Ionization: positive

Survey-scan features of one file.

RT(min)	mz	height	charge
10.44	139.988	3.3e1	-
10.44	114.974	1.1e1	-
10.46	130.969	8.5e1	-
10.46	131.978	4.1e0	-
10.47	160.960	5.1e0	-
10.49	111.978	1.4e1	-
10.49	112.961	1.3e1	-
10.50	102.030	1.3e1	-
10.50	142.963	7.7e0	-
10.50	138.992	5.0e0	-
10.51	303.888	1.5e1	-
10.52	113.966	4.1e1	-
10.52	115.960	1.5e1	-
10.52	156.958	1.3e1	-
10.52	130.007	1.3e1	-
10.54	184.990	6.2e1	-
10.54	112.519	2.4e1	-
10.54	382.237	8.1e0	-
10.54	234.937	5.1e0	-
10.54	141.964	6.5e1	-
10.54	111.975	1.2e1	-
10.54	117.953	7.0e0	-
10.55	149.960	1.8e1	-
10.55	188.969	6.1e0	-
10.55	140.949	5.2e0	-
10.56	148.964	7.1e0	-
10.57	113.969	4.2e1	-
10.57	113.018	2.5e1	-
10.58	130.970	7.3e1	-
10.58	114.015	9.5e0	-
10.59	111.521	3.8e1	-
10.59	153.983	1.6e1	-
10.59	242.886	7.1e0	-
10.60	236.946	1.5e1	-
10.60	175.043	5.1e0	-
10.61	100.511	3.8e1	-
10.64	141.963	6.6e1	-
10.64	112.514	1.8e1	-
10.65	139.022	1.1e1	-
10.65	110.516	1.0e1	-
